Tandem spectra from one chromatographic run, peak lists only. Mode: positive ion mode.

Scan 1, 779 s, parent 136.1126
[91.060,7]|[94.076,11]|[106.077,22]|[107.081,5]|[109.022,6]|[118.079,5]|[120.094,40]|[121.103,100]|[122.105,16]|[134.111,28]

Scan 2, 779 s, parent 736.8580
[158.983,23]|[200.967,8]|[226.978,100]|[227.984,8]|[228.987,7]|[269.178,8]|[294.978,22]|[298.945,11]|[362.967,46]|[363.975,10]|
[364.969,8]|[430.961,56]|[435.350,7]|[468.283,8]|[470.003,10]|[498.951,20]|[499.946,8]|[557.137,9]|[566.963,34]|[567.993,8]|
[568.968,9]|[634.938,25]|[635.940,12]|[697.906,7]|[702.951,11]|[702.958,21]|[705.936,8]|[734.344,9]

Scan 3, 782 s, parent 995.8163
[90.992,13]|[158.988,11]|[198.007,10]|[226.984,100]|[227.982,16]|[228.987,10]|[284.945,13]|[294.979,12]|[335.225,12]|[362.986,30]|
[363.017,11]|[367.236,11]|[388.144,12]|[407.034,10]|[430.978,21]|[465.290,11]|[469.977,10]|[495.309,20]|[498.976,22]|[566.965,10]|
[568.983,10]|[583.993,11]|[702.977,18]|[770.940,14]|[770.993,12]|[812.973,14]|[945.990,13]|[951.943,11]

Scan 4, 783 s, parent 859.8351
[158.985,16]|[226.746,12]|[226.987,100]|[227.986,12]|[265.993,12]|[294.987,20]|[295.986,17]|[362.976,33]|[393.353,16]|[401.996,12]|
[430.982,52]|[431.988,14]|[432.973,13]|[467.301,12]|[498.944,19]|[537.347,14]|[540.984,12]|[566.980,24]|[567.972,12]|[583.990,15]|
[584.953,14]|[677.041,14]|[838.985,24]|[856.057,17]|[856.879,28]|[856.989,12]|[857.728,15]|[857.875,19]

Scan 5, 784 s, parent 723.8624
[158.995,33]|[226.989,100]|[227.991,15]|[266.004,43]|[271.022,19]|[295.016,15]|[336.987,14]|[351.248,14]|[352.974,13]|[362.977,40]|
[364.992,13]|[365.364,13]|[382.397,13]|[393.366,17]|[401.989,14]|[430.984,33]|[447.967,14]|[472.981,40]|[498.989,17]|[499.995,15]|
[537.997,25]|[540.985,26]|[541.980,27]|[568.998,17]|[570.951,13]|[608.978,30]|[633.002,14]|[686.527,13]

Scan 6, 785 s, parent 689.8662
[130.012,12]|[158.993,67]|[174.978,14]|[200.990,18]|[216.962,16]|[226.992,100]|[227.991,23]|[266.006,13]|[294.992,16]|[312.207,14]|
[336.988,12]|[352.962,17]|[362.999,37]|[402.014,11]|[420.969,42]|[430.997,19]|[471.025,12]|[472.986,26]|[487.499,12]|[499.003,23]|
[538.012,12]|[540.986,21]|[543.018,15]|[566.992,25]|[608.988,27]|[609.981,18]|[676.987,23]|[677.029,19]

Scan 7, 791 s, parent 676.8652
[135.005,8]|[158.965,22]|[200.951,13]|[226.953,29]|[227.959,8]|[242.928,21]|[308.890,9]|[316.162,8]|[336.929,100]|[337.939,10]|
[362.930,23]|[377.977,8]|[379.899,9]|[380.912,8]|[404.913,52]|[430.910,16]|[447.903,8]|[472.903,29]|[472.974,10]|[498.901,11]|
[514.877,8]|[540.893,16]|[541.922,9]|[566.878,11]|[567.895,8]|[608.891,8]|[634.868,12]|[650.860,8]

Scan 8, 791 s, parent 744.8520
[158.963,32]|[200.953,24]|[226.953,100]|[242.926,21]|[310.922,13]|[336.930,43]|[362.932,19]|[363.939,15]|[365.929,13]|[378.895,29]|
[379.903,12]|[404.922,45]|[413.266,18]|[430.912,68]|[442.868,15]|[472.904,45]|[473.904,24]|[481.416,12]|[514.872,28]|[540.891,88]|
[541.901,17]|[563.895,13]|[566.880,28]|[582.861,18]|[634.890,23]|[650.856,17]|[702.854,21]|[742.571,12]

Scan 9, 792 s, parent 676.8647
[135.001,6]|[158.966,19]|[200.953,100]|[201.956,6]|[226.952,56]|[242.926,40]|[244.929,5]|[265.961,7]|[267.158,5]|[268.947,6]|
[294.946,7]|[298.913,6]|[310.951,6]|[336.934,52]|[337.930,6]|[362.936,9]|[380.910,7]|[404.921,12]|[407.294,5]|[430.915,11]|
[431.914,7]|[442.863,5]|[472.914,5]|[498.890,6]|[514.851,5]|[514.901,6]|[566.887,5]|[582.862,5]

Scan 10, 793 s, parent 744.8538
[158.985,27]|[174.957,16]|[200.975,43]|[226.977,70]|[227.981,14]|[242.955,28]|[252.122,14]|[268.974,13]|[288.958,12]|[310.951,14]|
[336.965,100]|[362.969,39]|[404.966,42]|[430.964,42]|[446.944,14]|[472.001,13]|[472.958,26]|[498.954,12]|[502.922,13]|[505.350,13]|
[508.918,14]|[514.965,15]|[539.717,17]|[566.951,15]|[582.961,12]|[583.931,14]|[585.596,16]|[592.901,13]

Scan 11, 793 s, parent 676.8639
[129.996,17]|[132.979,14]|[158.982,36]|[200.975,81]|[201.982,18]|[226.979,54]|[227.981,13]|[228.986,17]|[242.950,24]|[265.982,13]|
[288.950,24]|[294.972,24]|[301.252,19]|[304.918,16]|[310.915,14]|[336.970,100]|[354.326,14]|[356.965,20]|[362.963,36]|[378.949,25]|
[404.965,18]|[430.962,38]|[440.930,16]|[446.937,13]|[474.382,13]|[554.934,14]|[582.926,15]|[588.900,15]

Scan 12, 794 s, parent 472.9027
[106.962,9]|[130.008,15]|[132.979,20]|[133.009,10]|[135.018,15]|[135.989,13]|[158.982,100]|[159.990,17]|[174.977,32]|[198.979,17]|
[200.976,86]|[204.978,20]|[226.981,68]|[236.949,21]|[238.141,13]|[242.955,15]|[248.965,11]|[262.952,16]|[292.937,13]|[304.936,15]|
[311.905,12]|[362.965,19]|[383.161,14]|[398.183,9]|[404.371,12]|[406.090,18]|[455.101,15]|[457.358,15]

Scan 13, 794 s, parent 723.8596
[158.980,43]|[200.983,15]|[226.979,100]|[272.980,12]|[294.968,17]|[314.978,15]|[323.903,15]|[330.939,14]|[336.970,17]|[362.972,51]|
[363.143,13]|[363.982,13]|[382.946,11]|[404.960,11]|[424.945,19]|[430.968,21]|[447.928,14]|[453.218,15]|[466.926,13]|[472.950,14]|
[498.230,15]|[498.961,28]|[555.398,16]|[573.012,13]|[608.927,12]|[608.960,19]|[652.980,13]|[670.912,16]

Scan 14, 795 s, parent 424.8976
[90.985,8]|[158.982,17]|[168.952,5]|[194.952,5]|[220.959,100]|[221.966,6]|[223.994,7]|[224.945,8]|[226.985,6]|[227.264,5]|
[227.971,5]|[232.952,6]|[238.973,15]|[242.948,5]|[250.968,7]|[262.950,6]|[278.921,5]|[286.872,4]|[288.951,6]|[289.975,5]|
[291.913,3]|[294.916,8]|[300.954,4]|[310.901,6]|[366.923,4]

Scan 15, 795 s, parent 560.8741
[90.983,6]|[104.119,7]|[158.978,38]|[159.985,7]|[216.946,6]|[218.953,5]|[220.958,89]|[221.966,11]|[226.978,11]|[238.981,5]|
[243.967,6]|[282.938,5]|[286.929,6]|[288.952,100]|[289.060,7]|[289.955,12]|[291.981,7]|[324.283,6]|[324.939,6]|[330.942,5]|
[350.931,7]|[351.925,6]|[414.945,6]|[418.926,6]|[422.884,6]|[486.948,5]|[501.384,6]|[559.179,9]

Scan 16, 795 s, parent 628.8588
[108.963,4]|[158.982,11]|[200.978,8]|[220.956,22]|[221.955,4]|[226.976,15]|[282.924,5]|[286.929,6]|[288.953,100]|[290.946,8]|
[292.943,7]|[297.005,5]|[304.929,4]|[350.930,5]|[356.951,9]|[362.965,4]|[366.938,4]|[409.321,4]|[418.921,7]|[447.061,5]|
[480.906,5]|[484.899,5]|[486.909,5]|[492.939,5]|[512.889,5]|[534.946,5]|[615.362,6]|[618.893,4]

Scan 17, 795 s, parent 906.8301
[158.979,16]|[226.975,100]|[242.944,15]|[277.909,14]|[288.947,13]|[294.969,16]|[304.926,14]|[362.972,27]|[424.949,26]|[430.081,13]|
[430.962,59]|[440.917,14]|[460.906,14]|[476.955,15]|[482.885,18]|[486.873,13]|[492.939,16]|[498.960,49]|[500.930,24]|[534.942,13]|
[560.950,17]|[567.951,20]|[632.874,17]|[634.949,20]|[636.670,13]|[703.216,17]|[738.920,15]|[753.594,15]

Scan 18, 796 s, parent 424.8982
[90.973,33]|[156.904,9]|[158.960,10]|[159.975,10]|[160.946,8]|[176.105,7]|[180.097,7]|[188.925,9]|[194.927,13]|[211.999,10]|
[214.917,29]|[216.953,7]|[220.931,100]|[223.266,8]|[224.925,11]|[232.931,16]|[234.889,11]|[240.924,9]|[250.936,8]|[286.920,8]|
[288.928,21]|[300.908,10]|[306.931,14]|[318.882,8]|[320.287,8]|[320.875,9]|[347.264,12]|[350.875,10]

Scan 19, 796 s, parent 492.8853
[107.976,8]|[158.965,14]|[188.912,9]|[194.930,8]|[206.938,9]|[216.933,9]|[220.934,73]|[221.939,20]|[226.944,7]|[230.916,7]|
[262.918,17]|[270.977,8]|[282.899,8]|[286.886,11]|[288.918,100]|[289.928,8]|[304.895,11]|[330.902,9]|[339.120,9]|[350.895,12]|
[354.882,10]|[368.909,7]|[374.892,7]|[376.875,11]|[381.289,9]|[406.846,8]|[428.857,7]|[430.875,10]

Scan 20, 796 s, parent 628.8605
[108.948,6]|[158.959,7]|[200.954,6]|[220.933,27]|[226.955,16]|[238.954,9]|[288.920,100]|[289.924,14]|[290.935,9]|[330.913,7]|
[336.954,7]|[350.882,7]|[350.908,6]|[356.905,6]|[358.909,7]|[362.917,6]|[418.887,7]|[424.895,7]|[431.801,6]|[462.847,6]|
[466.850,7]|[470.888,6]|[486.865,12]|[554.870,11]|[558.885,7]|[571.822,6]|[606.821,6]|[626.759,6]

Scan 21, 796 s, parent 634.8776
[158.963,23]|[220.933,18]|[226.949,100]|[227.955,16]|[242.930,14]|[288.918,35]|[289.918,19]|[290.922,14]|[292.911,15]|[294.849,13]|
[298.892,14]|[346.882,15]|[350.880,13]|[361.954,14]|[392.878,14]|[406.144,17]|[422.840,15]|[424.895,23]|[428.836,17]|[434.879,16]|
[438.864,14]|[443.881,21]|[474.818,13]|[482.817,13]|[486.846,15]|[502.837,13]|[528.866,23]|[574.858,15]

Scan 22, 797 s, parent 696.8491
[158.967,19]|[200.947,11]|[220.934,12]|[226.949,29]|[274.934,11]|[288.921,100]|[290.917,9]|[304.884,11]|[336.921,10]|[340.808,12]|
[350.895,19]|[356.907,14]|[357.909,12]|[362.917,10]|[366.882,10]|[383.858,11]|[394.904,9]|[414.878,12]|[422.849,10]|[424.897,37]|
[466.880,9]|[480.857,10]|[486.860,20]|[502.839,10]|[530.834,11]|[558.834,13]|[618.830,10]|[695.338,10]

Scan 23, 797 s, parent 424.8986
[90.975,11]|[151.013,12]|[158.925,10]|[158.968,13]|[170.931,9]|[180.959,11]|[188.918,11]|[194.936,13]|[214.918,17]|[220.933,100]|
[221.931,11]|[226.940,9]|[226.961,9]|[232.921,25]|[236.877,9]|[238.946,12]|[250.935,9]|[262.924,15]|[268.954,9]|[294.867,13]|
[313.089,9]|[326.872,11]|[328.892,13]|[352.896,14]|[354.254,10]|[354.865,11]|[356.862,10]|[366.845,12]

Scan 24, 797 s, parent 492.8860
[90.973,14]|[158.963,33]|[165.019,13]|[189.920,10]|[194.931,10]|[209.026,10]|[220.933,100]|[221.938,10]|[224.974,12]|[226.952,11]|
[238.953,14]|[250.943,11]|[266.879,12]|[282.904,11]|[284.912,11]|[288.921,71]|[292.909,12]|[298.914,11]|[300.914,13]|[304.910,12]|
[318.869,25]|[347.206,14]|[350.903,13]|[366.883,12]|[380.898,11]|[490.325,11]|[491.311,10]|[491.376,13]

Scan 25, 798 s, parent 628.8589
[158.962,9]|[174.935,13]|[220.935,28]|[224.920,11]|[226.958,11]|[282.914,11]|[285.077,14]|[286.945,11]|[288.920,100]|[289.931,10]|
[290.925,21]|[318.866,11]|[334.898,11]|[351.887,10]|[366.891,11]|[424.907,9]|[432.858,9]|[440.848,10]|[450.845,10]|[453.876,12]|
[458.867,16]|[469.113,9]|[472.840,10]|[486.869,11]|[522.837,9]|[554.905,11]|[557.848,15]|[616.846,10]

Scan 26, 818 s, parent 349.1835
[143.961,6]|[146.903,15]|[184.892,13]|[186.959,11]|[194.937,14]|[205.018,10]|[206.931,10]|[212.952,16]|[217.903,10]|[222.183,17]|
[230.894,9]|[243.934,17]|[250.940,12]|[253.120,13]|[275.819,20]|[282.908,13]|[311.205,13]|[322.838,17]|[349.184,100]

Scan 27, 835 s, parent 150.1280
[93.073,4]|[94.063,3]|[106.068,3]|[107.066,6]|[115.055,4]|[120.081,20]|[122.097,3]|[132.077,3]|[133.074,4]|[134.095,62]|
[135.103,100]|[136.106,14]|[137.115,4]|[148.107,3]|[150.129,22]

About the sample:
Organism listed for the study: Scleractinia
Acquired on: maXis
Preparation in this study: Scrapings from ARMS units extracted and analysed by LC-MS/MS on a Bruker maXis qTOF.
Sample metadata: material: ARMS unit scrapings; method: maXis qTOF LC-MS; setting: coral reef with pH gradient, Papua New Guinea
Data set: Papua New Guinea pH gradient ARMS
